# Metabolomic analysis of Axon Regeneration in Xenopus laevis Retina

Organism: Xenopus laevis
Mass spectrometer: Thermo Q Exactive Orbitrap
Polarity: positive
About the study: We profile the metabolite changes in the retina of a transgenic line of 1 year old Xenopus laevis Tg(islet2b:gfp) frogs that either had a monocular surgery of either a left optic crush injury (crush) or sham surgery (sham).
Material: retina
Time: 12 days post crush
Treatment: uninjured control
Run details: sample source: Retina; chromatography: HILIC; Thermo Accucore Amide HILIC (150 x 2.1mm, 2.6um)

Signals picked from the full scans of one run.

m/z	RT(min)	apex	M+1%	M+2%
86.097	5.26	2.3e5	-	-
106.111	5.26	1.8e5	-	-
132.003	5.32	1.1e6	3	-
226.951	5.32	9.4e5	3	-
95.061	5.32	5.6e5	-	-
172.979	5.32	4.9e5	3	-
240.967	5.32	4.6e5	4	-
118.086	5.32	3.7e5	-	-
146.019	5.32	3.6e5	4	-
273.167	5.32	3.3e5	-	-
242.925	5.32	3.0e5	-	-
285.334	5.32	2.8e5	-	-
217.104	5.32	2.7e5	-	-
135.003	5.32	2.6e5	-	-
215.125	5.32	2.6e5	8	-
143.048	5.32	2.4e5	-	-
126.022	5.32	2.1e5	-	-
255.156	5.32	2.0e5	14	-
308.954	5.32	1.9e5	-	-
169.986	5.32	1.7e5	-	-
148.004	5.32	1.6e5	-	-
176.029	5.32	1.6e5	-	-
122.081	5.32	1.5e5	-	-
211.012	5.32	1.5e5	-	-
106.046	5.33	6.2e5	2	-
121.016	5.33	4.6e5	4	9
199.990	5.33	2.1e5	-	-
115.123	5.33	1.6e5	-	-
294.938	5.40	1.5e5	-	-
105.111	5.42	1.7e6	-	-
232.115	5.42	3.2e5	-	-
203.223	5.47	1.2e6	-	-
113.107	5.47	3.8e5	-	-
90.977	5.47	3.5e5	-	-
118.123	5.47	1.4e5	-	-
116.071	5.47	1.4e5	-	-
123.079	5.47	1.4e5	-	-
74.097	5.56	7.9e5	-	-
79.990	5.58	3.9e5	-	-
203.223	5.58	3.8e5	-	-
105.042	5.65	1.7e6	-	-
105.042	5.70	1.5e6	-	-
105.043	5.75	5.7e5	-	-
105.042	5.79	1.4e6	-	-
74.097	5.79	3.1e5	-	-
104.107	5.84	1.9e6	0	-
74.097	5.94	1.9e5	-	-
104.107	6.05	6.8e5	-	-
284.330	6.15	2.9e5	20	-
105.111	6.15	1.7e5	4	-
104.107	6.17	1.1e6	0	1
105.042	6.19	2.4e5	11	-
284.330	6.33	4.0e5	20	2
74.097	6.33	3.2e5	5	-
105.042	6.34	6.8e5	5	-
74.097	6.34	3.2e5	5	-
74.097	6.41	2.9e5	-	-
104.107	6.48	5.0e5	-	-
105.043	6.50	1.6e5	-	-
105.043	6.55	9.5e5	5	-
86.097	6.55	1.9e5	-	-
113.107	6.55	1.4e5	-	-
104.107	6.57	9.4e5	1	1
105.042	6.61	4.5e5	-	-
284.330	6.62	4.0e5	20	2
102.092	6.62	1.9e5	5	3
79.990	6.62	1.6e5	-	-
104.107	6.73	9.0e5	-	-
104.107	6.76	1.1e6	-	-
105.043	6.76	3.3e5	-	-
284.330	6.80	5.2e5	21	2
74.097	6.82	3.3e5	-	-
113.107	6.82	1.6e5	9	-
104.107	6.83	1.6e6	0	-
104.107	6.94	6.3e5	13	-
74.097	6.99	5.8e5	5	-
284.331	6.99	4.4e5	19	2
113.107	6.99	1.8e5	-	-
105.111	6.99	1.7e5	3	-
86.097	6.99	1.5e5	6	-
74.097	7.10	4.0e5	-	-
113.107	7.10	1.4e5	-	-
105.043	7.13	8.1e5	-	-
74.097	7.13	5.8e5	-	-
284.330	7.13	5.6e5	20	2
102.092	7.13	1.9e5	-	-
86.097	7.13	1.7e5	7	-
273.167	7.13	1.4e5	13	-
105.043	7.20	9.6e5	4	-
74.097	7.20	6.7e5	4	-
86.097	7.20	1.7e5	-	-
104.107	7.25	1.2e6	1	-
105.043	7.36	1.1e6	-	-
102.092	7.36	1.9e5	5	-
113.107	7.36	1.7e5	-	-
104.107	7.41	7.4e5	-	-
284.331	7.51	4.6e5	20	2
113.107	7.51	4.1e5	6	-
86.097	7.51	3.2e5	5	-
105.111	7.51	3.1e5	4	-
79.990	7.51	1.9e5	2	7
83.061	7.51	1.9e5	-	-
273.167	7.51	1.5e5	13	-
105.043	7.58	1.8e5	-	-
74.097	7.62	8.5e5	4	-
102.092	7.62	3.2e5	-	-
86.097	7.62	1.8e5	-	-
105.111	7.62	1.6e5	-	-
284.330	7.69	2.9e5	20	-
102.092	7.78	4.0e5	6	-
83.061	7.78	1.7e5	5	-
284.331	7.79	3.9e5	19	2
113.107	7.79	3.2e5	6	-
79.990	7.79	1.5e5	-	-
273.167	7.79	1.5e5	14	-
105.043	7.81	1.2e6	5	-
102.092	7.97	3.0e5	6	-
284.330	7.97	2.9e5	21	2
105.111	7.97	1.9e5	-	-
83.061	7.97	1.7e5	-	-
86.097	7.97	1.7e5	7	-
79.990	7.97	1.6e5	-	-
284.330	8.04	3.0e5	18	-
113.107	8.04	2.6e5	-	-
102.092	8.04	2.1e5	6	-
105.111	8.04	1.4e5	-	-
284.330	8.14	4.1e5	19	2
102.092	8.14	3.7e5	5	-
105.110	8.14	2.0e5	4	-
79.990	8.14	1.9e5	-	-
273.166	8.14	1.4e5	13	-
104.107	8.18	5.9e5	-	-
105.042	8.18	2.2e5	-	-
284.330	8.30	3.9e5	19	2
102.092	8.30	2.9e5	5	-
83.061	8.30	1.8e5	-	-
273.166	8.30	1.6e5	12	-
105.043	8.35	1.7e5	-	-
104.107	8.53	4.2e5	1	1
113.107	8.54	2.1e5	6	-
102.092	8.54	2.1e5	5	1
273.166	8.54	1.9e5	13	-
284.330	8.54	1.8e5	19	2
113.107	8.74	4.6e5	6	-
284.330	8.74	3.1e5	19	2
273.167	8.74	2.2e5	12	-
86.097	8.74	1.4e5	-	-
113.107	8.82	2.5e5	8	-
284.331	8.82	1.8e5	19	-
104.107	8.87	5.7e5	-	-
105.043	8.91	5.4e5	-	-
104.107	8.96	9.9e5	7	-
74.097	8.96	4.3e5	6	-
113.107	8.96	1.7e5	-	-
105.042	8.98	2.3e5	15	-
104.107	9.00	1.4e6	5	-
102.092	9.00	2.1e5	5	-
113.107	9.00	1.8e5	-	-
105.043	9.01	5.2e5	7	-
104.107	9.26	1.9e5	-	-
102.092	9.28	1.6e5	-	-
102.092	9.40	1.5e5	-	-
104.107	9.45	4.8e5	-	-
105.043	9.45	2.1e5	-	-
104.107	9.50	8.7e5	5	-
104.107	9.54	4.6e5	9	-
105.042	9.54	2.2e5	10	-
102.092	9.61	5.9e5	4	-
113.107	9.61	5.0e5	6	-
79.990	9.61	2.1e5	2	8
83.061	9.61	1.9e5	4	-
284.330	9.61	1.8e5	21	2
105.111	9.61	1.4e5	-	-
104.107	9.64	7.5e5	0	-
105.043	9.64	4.3e5	14	-
104.107	9.73	3.9e5	-	-
105.043	9.73	1.9e5	-	-
104.107	9.82	2.3e5	-	-
102.092	9.89	3.0e5	4	-
284.330	10.04	1.4e5	22	-
74.097	10.08	2.6e5	4	-
104.107	10.11	5.0e5	11	-
83.061	10.18	1.4e5	-	-
104.107	10.39	9.0e5	-	-
74.097	10.39	3.2e5	-	-
102.092	10.39	2.3e5	6	-
105.043	10.45	7.1e5	4	-
104.107	10.50	2.6e5	-	-
113.107	10.58	1.9e5	8	-
113.107	10.83	2.0e5	9	-
104.107	10.83	1.6e5	11	-
104.107	10.86	3.0e5	6	-
284.331	10.86	1.5e5	20	-
104.107	11.18	9.8e5	5	-
113.107	11.18	1.7e5	7	-
113.107	11.28	6.4e5	7	-
284.331	11.28	2.6e5	21	-
83.061	11.28	2.1e5	-	-
273.167	11.28	1.9e5	13	-
111.092	11.28	1.4e5	6	-
104.107	11.30	3.5e5	-	-
113.107	11.35	2.9e5	-	-
74.097	11.54	7.9e5	4	-
111.092	11.54	1.4e5	-	-
79.990	11.54	1.4e5	-	-
104.107	11.56	1.6e6	1	-
105.043	11.56	9.8e5	5	-
102.092	11.56	4.2e5	8	-
113.107	11.56	3.7e5	11	-
83.061	11.56	1.7e5	5	-
144.982	11.65	2.3e5	4	42
279.093	11.65	1.6e5	19	-
284.330	11.67	3.0e5	19	3
273.167	11.67	2.3e5	12	-
83.061	11.67	2.2e5	-	-
111.092	11.67	1.4e5	7	-
86.097	11.68	1.7e5	4	-
104.107	11.70	1.3e6	6	-
113.107	11.77	2.8e5	-	-
104.107	11.84	3.9e5	2	1
74.097	11.84	3.1e5	-	-
105.043	11.86	6.4e5	5	-
86.097	11.86	2.0e5	6	-
83.061	11.88	1.4e5	-	-
74.097	11.89	7.0e5	6	-
104.107	11.91	4.7e5	-	-
104.107	11.98	6.7e5	-	-
74.097	11.98	6.4e5	-	-
83.061	12.00	1.5e5	-	-
104.107	12.09	4.6e5	-	-
74.097	12.10	6.6e5	-	-
113.107	12.10	3.9e5	7	-
273.167	12.10	2.1e5	13	-
113.107	12.19	7.2e5	7	-
102.092	12.19	7.1e5	7	-
279.093	12.19	5.0e5	19	2
273.167	12.19	4.4e5	13	-
86.097	12.19	3.1e5	9	-
352.182	12.19	3.1e5	25	2
144.982	12.19	2.4e5	-	-
324.150	12.19	1.9e5	23	-
217.104	12.19	1.7e5	11	-
337.146	12.19	1.7e5	23	-
298.310	12.19	1.5e5	22	-
284.331	12.21	1.2e6	20	2
74.097	12.21	1.0e6	8	-
332.330	12.21	2.1e5	21	2
304.299	12.21	1.4e5	19	-
313.198	12.21	1.4e5	17	-
111.092	12.21	1.4e5	7	-
86.097	12.22	5.7e5	5	-
83.061	12.22	3.1e5	3	-
79.990	12.22	1.7e5	-	-
102.128	12.22	1.5e5	7	-
74.097	12.28	1.0e6	-	-
105.043	12.28	6.9e5	-	-
105.043	12.33	1.6e6	4	-
273.167	12.33	3.0e5	12	-
105.111	12.33	3.0e5	3	-
83.061	12.33	2.6e5	-	-
279.093	12.33	2.0e5	21	-
102.128	12.33	1.8e5	-	-
352.182	12.33	1.6e5	23	-
88.113	12.33	1.4e5	-	-
79.990	12.33	1.4e5	-	-
144.982	12.43	1.7e5	-	-
113.107	12.43	1.6e5	-	-
279.093	12.43	1.4e5	17	-
104.107	12.45	9.6e5	-	-
74.097	12.52	3.2e5	-	-
74.097	12.57	5.4e5	-	-
105.043	12.61	1.4e6	5	-
102.092	12.61	1.3e6	6	-
113.107	12.61	4.1e5	-	-
105.111	12.61	3.6e5	3	-
273.167	12.61	2.5e5	12	-
83.061	12.61	2.3e5	4	-
88.113	12.61	2.2e5	5	-
104.107	12.63	1.4e6	1	1
273.167	12.68	7.9e5	14	-
279.093	12.68	7.6e5	19	-
332.330	12.68	7.5e5	24	4
83.061	12.68	7.3e5	5	-
352.182	12.68	6.3e5	24	3
105.111	12.68	6.0e5	4	-
298.310	12.68	5.2e5	20	-
88.113	12.68	4.9e5	6	-
304.299	12.68	4.9e5	22	-
256.299	12.68	4.6e5	18	-
282.315	12.68	4.4e5	18	6
324.150	12.68	3.8e5	22	3
263.088	12.68	3.7e5	18	5
102.128	12.68	3.5e5	7	-
146.117	12.68	3.3e5	6	-
217.104	12.68	3.0e5	8	-
353.145	12.68	2.9e5	25	-
79.990	12.68	2.8e5	-	-
203.175	12.68	2.7e5	13	-
313.198	12.68	2.7e5	13	-
300.325	12.68	2.6e5	21	-
331.208	12.68	2.1e5	15	-
277.114	12.68	2.0e5	16	-
337.146	12.68	2.0e5	21	-
360.362	12.68	2.0e5	26	4
111.092	12.68	2.0e5	-	-
125.107	12.68	1.7e5	-	-
255.156	12.68	1.6e5	-	-
261.130	12.68	1.6e5	-	-
215.125	12.68	1.5e5	9	-
196.206	12.68	1.5e5	13	-
83.061	12.75	1.9e5	-	-
74.097	12.77	1.5e6	4	-
284.330	12.77	1.2e6	21	2
279.093	12.77	5.5e5	18	-
352.182	12.77	4.3e5	25	-
144.982	12.77	4.2e5	4	45
332.330	12.77	2.9e5	-	-
324.150	12.77	2.5e5	28	-
298.310	12.77	1.9e5	-	-
304.299	12.77	1.8e5	20	-
273.166	12.77	1.6e5	-	-
282.315	12.77	1.5e5	-	-
256.299	12.77	1.4e5	20	-
144.982	12.84	7.7e5	4	43
102.092	12.84	7.3e5	-	-
273.167	12.85	1.4e6	13	-
352.182	12.85	1.3e6	22	2
332.331	12.85	1.2e6	25	3
279.093	12.85	1.2e6	19	2
102.128	12.85	1.0e6	5	9
298.310	12.85	8.5e5	20	-
282.315	12.85	7.4e5	19	3
256.299	12.85	7.4e5	20	-
304.299	12.85	7.0e5	24	-
324.151	12.85	6.8e5	20	-
263.088	12.85	6.5e5	17	5
75.100	12.85	6.3e5	-	-
146.117	12.85	5.6e5	8	-
203.175	12.85	4.7e5	12	-
217.104	12.85	4.7e5	8	-
111.092	12.85	4.5e5	-	-
103.095	12.85	4.5e5	-	-
79.990	12.85	4.4e5	-	-
87.100	12.85	4.3e5	-	-
353.145	12.85	4.3e5	28	-
313.198	12.85	4.2e5	11	-
300.326	12.85	4.1e5	22	-
95.061	12.85	3.5e5	-	-
331.208	12.85	3.2e5	22	-
337.146	12.85	3.1e5	27	-
97.076	12.85	3.0e5	-	-
277.114	12.85	3.0e5	18	-
360.362	12.85	3.0e5	24	-
261.130	12.85	2.7e5	8	-
255.156	12.85	2.5e5	9	-
118.123	12.85	2.5e5	-	-
215.125	12.85	2.4e5	7	-
155.144	12.85	2.4e5	-	-
106.046	12.85	2.4e5	-	-
74.072	12.85	2.3e5	-	-
125.107	12.85	2.1e5	-	-
132.102	12.85	2.1e5	-	-
305.157	12.85	2.0e5	-	-
196.206	12.85	1.9e5	12	-
296.294	12.85	1.9e5	17	-
119.118	12.85	1.9e5	-	-
100.112	12.85	1.9e5	-	-
130.159	12.85	1.8e5	8	-
308.243	12.85	1.7e5	17	-
296.243	12.85	1.6e5	19	-
202.180	12.85	1.6e5	-	-
182.190	12.85	1.5e5	7	-
226.951	12.85	1.5e5	-	-
346.310	12.85	1.5e5	29	-
116.107	12.85	1.4e5	-	-
113.107	12.91	4.3e5	-	-
83.061	12.91	3.8e5	-	-
102.128	12.91	2.5e5	-	-
144.982	12.94	4.5e5	4	42
74.097	12.96	9.7e5	-	-
86.097	12.96	5.2e5	-	-
324.151	13.08	1.7e6	20	2
304.299	13.08	1.6e6	22	-
282.315	13.08	1.6e6	19	7
88.113	13.08	1.5e6	5	-
256.299	13.08	1.4e6	16	-
263.088	13.08	1.4e6	20	5
146.117	13.08	1.4e6	7	-
105.111	13.08	1.3e6	5	-
144.982	13.08	1.1e6	4	45
203.175	13.08	1.1e6	8	-
353.145	13.08	1.0e6	27	-
331.208	13.08	7.9e5	19	-
300.326	13.08	7.8e5	22	-
102.128	13.08	7.5e5	6	-
277.114	13.08	7.2e5	20	-
217.104	13.08	7.2e5	-	-
132.102	13.08	6.4e5	-	-
360.362	13.08	6.2e5	26	-
313.198	13.08	6.0e5	17	-
